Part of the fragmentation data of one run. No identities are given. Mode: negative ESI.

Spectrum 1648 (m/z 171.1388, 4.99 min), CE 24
171.138/999 | 127.112/275 | 89.023/154 | 125.096/116 | 59.012/113 | 154.948/93 | 111.080/84 | 152.832/78

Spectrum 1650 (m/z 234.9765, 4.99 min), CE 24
59.013/999 | 191.984/63 | 207.952/50 | 234.977/35

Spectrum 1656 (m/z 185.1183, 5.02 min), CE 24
185.118/999 | 59.012/175 | 85.989/132 | 61.987/122 | 122.110/120 | 165.845/119 | 115.920/110

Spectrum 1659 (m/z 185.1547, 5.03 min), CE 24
185.154/999 | 115.920/92 | 183.139/75

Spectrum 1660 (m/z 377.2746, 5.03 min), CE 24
222.917/999 | 298.691/993 | 98.091/942 | 80.069/825 | 57.029/729

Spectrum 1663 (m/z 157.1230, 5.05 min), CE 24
157.123/999 | 115.920/781 | 113.925/178 | 100.933/161 | 59.012/139 | 113.096/96 | 116.927/71 | 57.974/53 | 92.075/46 | 89.023/43 | 98.939/40 | 63.920/36 | 73.932/30

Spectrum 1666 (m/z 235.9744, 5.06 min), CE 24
59.013/999 | 191.983/62 | 207.952/27 | 235.973/21

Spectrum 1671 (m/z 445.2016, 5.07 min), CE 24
59.012/999 | 385.176/318 | 92.078/262 | 226.032/260 | 386.306/258 | 54.008/197

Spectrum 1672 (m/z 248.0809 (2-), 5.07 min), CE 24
248.080/999 | 253.566/172 | 96.107/166 | 378.486/152 | 264.549/151 | 127.204/150 | 81.513/148 | 62.919/135

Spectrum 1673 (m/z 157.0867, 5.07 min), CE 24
115.920/999 | 157.086/459 | 100.932/300 | 59.012/267 | 113.925/245 | 116.927/135 | 113.096/126 | 57.974/87 | 139.075/66 | 130.039/64 | 98.938/60

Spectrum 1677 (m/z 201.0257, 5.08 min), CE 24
59.013/999 | 199.171/744 | 116.928/457 | 199.134/325 | 201.026/248 | 158.893/101 | 157.035/98 | 158.804/97 | 66.899/77

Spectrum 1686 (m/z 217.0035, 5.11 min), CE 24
59.013/999 | 217.003/512 | 174.992/465 | 215.011/85 | 199.851/68 | 148.934/43 | 208.955/39 | 111.931/39 | 100.987/34 | 92.952/33

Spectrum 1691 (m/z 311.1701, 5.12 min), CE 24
311.170/999 | 92.075/29 | 309.152/26 | 191.852/23

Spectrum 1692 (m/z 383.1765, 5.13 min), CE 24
59.012/999 | 297.153/359 | 357.957/268 | 323.152/231 | 224.279/206

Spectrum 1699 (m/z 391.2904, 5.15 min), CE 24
59.013/999 | 218.846/58 | 50.932/55 | 63.013/52

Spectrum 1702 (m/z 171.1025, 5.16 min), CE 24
171.102/999 | 127.112/323 | 89.023/186 | 168.989/114 | 169.086/101 | 117.892/83 | 68.013/81 | 83.024/77 | 75.033/74 | 61.987/72

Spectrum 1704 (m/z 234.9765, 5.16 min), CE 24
59.013/999 | 191.984/91 | 207.952/56 | 234.978/22

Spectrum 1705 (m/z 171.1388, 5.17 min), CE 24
171.139/999 | 127.112/297 | 89.023/174 | 59.013/83 | 144.055/80 | 154.947/79 | 65.976/72 | 82.096/68 | 80.921/63 | 69.073/62 | 53.963/48

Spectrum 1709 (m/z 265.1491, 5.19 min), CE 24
265.148/999 | 61.987/188 | 92.075/171 | 96.959/161 | 73.008/132 | 233.892/131 | 59.985/108 | 50.032/90

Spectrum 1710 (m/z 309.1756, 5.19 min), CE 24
309.177/999 | 271.002/128 | 155.840/112 | 76.942/106

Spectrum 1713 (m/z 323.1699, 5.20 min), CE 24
323.171/999 | 144.121/164 | 150.018/149 | 131.168/148 | 83.912/143 | 57.908/127 | 80.963/127 | 58.956/112

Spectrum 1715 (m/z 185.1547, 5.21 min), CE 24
185.155/999 | 115.919/175 | 141.129/127 | 159.015/97 | 50.982/89 | 181.895/89

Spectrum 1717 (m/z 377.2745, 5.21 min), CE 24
359.419/999 | 164.980/890 | 85.601/880 | 322.907/870 | 136.770/782 | 66.301/779 | 129.685/735 | 65.134/728 | 68.128/711

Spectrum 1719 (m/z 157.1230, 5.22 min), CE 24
157.123/999 | 115.920/781 | 100.933/252 | 113.925/216 | 59.012/150 | 113.096/89 | 139.075/56 | 57.974/51 | 89.023/50 | 130.040/39 | 58.029/37

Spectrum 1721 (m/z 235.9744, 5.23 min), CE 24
59.013/999 | 191.983/67 | 207.953/31 | 235.974/27 | 208.952/23

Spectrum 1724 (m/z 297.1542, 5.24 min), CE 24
297.154/999 | 160.844/17 | 60.995/12

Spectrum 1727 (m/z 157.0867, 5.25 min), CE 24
115.920/999 | 157.087/417 | 100.932/263 | 113.925/196 | 59.012/186 | 57.974/110 | 113.096/108 | 98.938/102 | 116.928/59 | 113.060/53 | 83.049/51 | 76.087/47 | 114.933/46 | 99.925/46 | 79.955/42

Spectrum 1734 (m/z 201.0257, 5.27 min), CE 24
59.013/999 | 199.171/802 | 116.928/492 | 199.134/208 | 201.026/182 | 157.035/160 | 159.894/113 | 92.074/103 | 81.089/88 | 61.987/81 | 114.934/80 | 61.086/72

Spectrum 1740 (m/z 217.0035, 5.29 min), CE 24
59.013/999 | 174.992/546 | 217.003/415 | 215.009/95 | 116.927/48 | 92.073/43 | 209.192/42 | 109.873/41 | 86.023/37 | 81.907/34

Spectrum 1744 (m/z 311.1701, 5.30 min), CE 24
311.170/999 | 309.175/30 | 183.013/13 | 162.875/8

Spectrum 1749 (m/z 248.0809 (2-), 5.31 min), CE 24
248.081/999 | 266.327/208 | 147.040/200 | 72.307/166 | 223.901/165 | 154.948/161 | 69.226/155 | 53.589/124 | 51.934/116

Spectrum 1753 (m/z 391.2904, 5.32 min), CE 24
59.013/999 | 92.075/51 | 166.035/50 | 129.028/47

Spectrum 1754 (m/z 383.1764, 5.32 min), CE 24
59.013/999 | 323.155/249 | 92.076/191 | 250.949/173 | 334.051/165 | 230.203/164 | 150.100/161 | 114.128/160 | 217.076/152 | 82.904/137 | 63.043/131

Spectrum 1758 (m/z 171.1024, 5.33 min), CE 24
171.102/999 | 127.112/309 | 89.023/125 | 78.111/69 | 53.977/66 | 61.060/59

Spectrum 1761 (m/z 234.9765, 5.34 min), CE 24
59.013/999 | 191.984/64 | 207.953/32 | 234.977/30 | 208.950/27

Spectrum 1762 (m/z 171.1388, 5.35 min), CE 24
171.139/999 | 89.023/233 | 127.112/225 | 153.091/99 | 134.884/72 | 88.038/70 | 155.080/68

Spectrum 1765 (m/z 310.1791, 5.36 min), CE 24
310.179/999 | 96.959/341 | 183.013/199 | 92.074/77 | 53.078/47 | 101.106/44 | 84.078/41

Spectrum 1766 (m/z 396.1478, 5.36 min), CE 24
311.170/999 | 173.900/201 | 97.899/169 | 343.324/164 | 185.204/158 | 86.049/145

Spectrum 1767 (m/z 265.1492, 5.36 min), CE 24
265.150/999 | 124.977/190 | 66.993/178 | 61.987/161 | 76.037/158 | 119.120/155 | 199.059/153 | 107.022/150

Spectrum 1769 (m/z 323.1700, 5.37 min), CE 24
323.169/999 | 297.825/162 | 101.590/131 | 66.190/123 | 50.610/101

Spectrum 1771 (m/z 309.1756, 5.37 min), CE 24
309.175/999 | 96.959/53 | 99.051/6

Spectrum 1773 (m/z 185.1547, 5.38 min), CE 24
185.154/999 | 115.920/131 | 100.932/107 | 159.014/100 | 141.127/98 | 183.138/94 | 68.940/76

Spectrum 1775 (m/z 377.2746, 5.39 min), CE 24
110.675/999 | 68.307/971 | 115.623/914 | 129.369/873 | 67.576/855 | 221.302/841 | 88.146/792 | 75.697/791 | 93.353/737 | 54.792/689 | 51.295/662 | 62.593/608

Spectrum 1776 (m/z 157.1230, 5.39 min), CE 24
157.123/999 | 115.920/914 | 100.932/283 | 113.925/219 | 59.013/191 | 113.096/91 | 99.924/68 | 57.974/58 | 92.074/48 | 130.040/43 | 114.933/42 | 57.033/42 | 58.028/27

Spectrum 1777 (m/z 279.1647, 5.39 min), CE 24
279.164/999 | 96.959/114 | 93.040/62 | 83.057/60

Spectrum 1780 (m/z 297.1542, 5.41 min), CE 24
297.154/999 | 173.210/24 | 64.096/22

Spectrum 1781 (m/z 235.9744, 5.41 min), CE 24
59.013/999 | 191.984/55 | 60.016/21

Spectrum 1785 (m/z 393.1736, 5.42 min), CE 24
59.013/999 | 311.169/876 | 312.174/176 | 309.175/137 | 343.761/108 | 109.017/104 | 389.350/101 | 143.946/86 | 70.931/79

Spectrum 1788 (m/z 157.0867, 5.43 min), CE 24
115.920/999 | 100.932/303 | 157.087/303 | 113.925/203 | 59.012/104 | 113.096/76 | 98.938/70 | 116.927/60 | 139.075/59 | 99.925/58 | 57.974/43 | 89.023/41

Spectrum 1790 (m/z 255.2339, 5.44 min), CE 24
255.233/999 | 253.218/13

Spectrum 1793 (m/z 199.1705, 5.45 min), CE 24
199.170/999 | 59.012/82 | 120.955/58 | 164.011/58 | 74.032/52

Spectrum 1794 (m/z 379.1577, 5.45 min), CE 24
311.169/999 | 312.172/276 | 121.743/162 | 82.848/157 | 95.773/147 | 52.678/125

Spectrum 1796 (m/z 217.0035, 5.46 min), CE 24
59.013/999 | 174.992/639 | 217.003/522 | 215.009/75 | 92.074/66 | 154.945/53 | 182.860/53 | 175.995/47 | 178.103/47 | 182.980/45 | 50.073/35 | 50.053/33

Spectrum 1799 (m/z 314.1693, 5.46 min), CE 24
312.173/999 | 314.170/115 | 312.135/23

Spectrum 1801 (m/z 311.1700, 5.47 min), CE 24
311.170/999 | 183.011/14

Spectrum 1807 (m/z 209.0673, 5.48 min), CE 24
209.067/999 | 177.860/490 | 119.962/464 | 127.000/333

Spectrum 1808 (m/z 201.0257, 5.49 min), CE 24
59.013/999 | 199.170/961 | 116.928/581 | 199.134/270 | 201.025/189 | 88.036/91 | 173.884/89 | 63.994/73

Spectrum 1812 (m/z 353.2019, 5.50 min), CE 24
353.201/999 | 61.264/130 | 78.735/124 | 77.374/115 | 61.091/112 | 71.581/110

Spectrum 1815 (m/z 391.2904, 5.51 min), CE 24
59.013/999 | 102.889/43 | 169.510/42 | 236.182/42 | 128.421/42 | 146.361/40 | 113.417/39 | 74.339/36 | 65.747/35 | 63.550/33 | 54.664/32 | 58.217/31 | 54.428/30

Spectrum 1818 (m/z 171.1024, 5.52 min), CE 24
171.102/999 | 127.112/262 | 89.023/168 | 83.024/126 | 154.948/110 | 92.075/107 | 57.033/85 | 67.928/77

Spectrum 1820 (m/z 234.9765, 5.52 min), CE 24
59.013/999 | 191.984/80 | 207.953/37 | 208.951/25 | 234.977/23

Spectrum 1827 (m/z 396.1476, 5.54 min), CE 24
311.170/999 | 312.173/321 | 396.148/76 | 61.987/68 | 76.042/54 | 56.911/52

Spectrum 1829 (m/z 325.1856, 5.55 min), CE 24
325.185/999 | 117.091/75 | 236.458/67 | 66.638/63

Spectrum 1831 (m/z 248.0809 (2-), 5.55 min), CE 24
248.081/999 | 76.135/205 | 50.295/199 | 109.401/184 | 107.773/177 | 117.933/176 | 65.757/170 | 115.566/163 | 62.837/157 | 62.751/155 | 64.761/149 | 63.943/147

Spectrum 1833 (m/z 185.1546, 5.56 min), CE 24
185.155/999 | 59.012/126 | 115.920/126 | 183.138/123 | 141.128/105 | 172.072/97 | 159.014/95 | 76.977/87 | 84.049/86 | 93.916/85 | 88.889/84

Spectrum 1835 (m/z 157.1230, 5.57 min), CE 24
157.123/999 | 115.920/969 | 100.933/272 | 113.925/208 | 59.013/205 | 113.096/73 | 98.938/71 | 114.933/57 | 116.927/56 | 139.076/44 | 92.076/43 | 57.974/39 | 99.925/38 | 111.134/36 | 147.835/33 | 133.888/32

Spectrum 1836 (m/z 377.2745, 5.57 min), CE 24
135.169/999 | 227.086/986 | 308.088/859 | 89.031/815 | 106.904/808 | 60.030/627

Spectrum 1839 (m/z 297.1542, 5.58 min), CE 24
297.154/999 | 132.043/24 | 115.004/24

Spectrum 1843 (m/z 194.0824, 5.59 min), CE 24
194.081/999 | 176.895/939 | 121.977/170 | 145.830/165 | 76.889/157 | 93.886/150 | 86.976/135 | 61.017/126

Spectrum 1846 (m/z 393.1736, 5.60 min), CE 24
59.013/999 | 311.170/957 | 312.172/211 | 149.031/68 | 57.072/51

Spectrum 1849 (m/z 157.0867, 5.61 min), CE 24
115.920/999 | 157.086/247 | 100.933/244 | 113.926/240 | 59.012/147 | 113.096/130 | 98.938/62 | 99.925/59 | 116.928/56 | 130.039/37 | 140.889/33

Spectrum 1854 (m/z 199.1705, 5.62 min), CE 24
199.170/999 | 59.013/82 | 58.067/44 | 72.971/41 | 59.934/39

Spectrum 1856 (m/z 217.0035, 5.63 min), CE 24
59.013/999 | 217.003/603 | 174.992/585 | 215.010/124 | 175.029/54 | 92.119/41 | 66.011/41

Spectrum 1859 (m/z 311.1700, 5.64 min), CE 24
311.170/999 | 183.011/15

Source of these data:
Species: Homo sapiens
Mass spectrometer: Thermo Q Exactive Orbitrap
Preparation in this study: Cells extracted with cold methanol (2e6 cells/mL), 30 min at -20C, clarified by centrifugation. Reversed-phase UPLC HSS T3, Q Exactive Orbitrap, top10 DDA, positive and negative modes; LipidSearch.
Study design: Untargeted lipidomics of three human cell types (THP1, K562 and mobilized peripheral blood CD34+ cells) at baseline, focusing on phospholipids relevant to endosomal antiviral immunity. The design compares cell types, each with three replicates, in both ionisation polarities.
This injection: strain: mobilized peripheral blood CD34+ cells; material: cultured cells; group: mPB-CD34+; chromatography: Reversed phase; ACQUITY UPLC HSS T3 (150 x 2.1mm,1.8um)
Title: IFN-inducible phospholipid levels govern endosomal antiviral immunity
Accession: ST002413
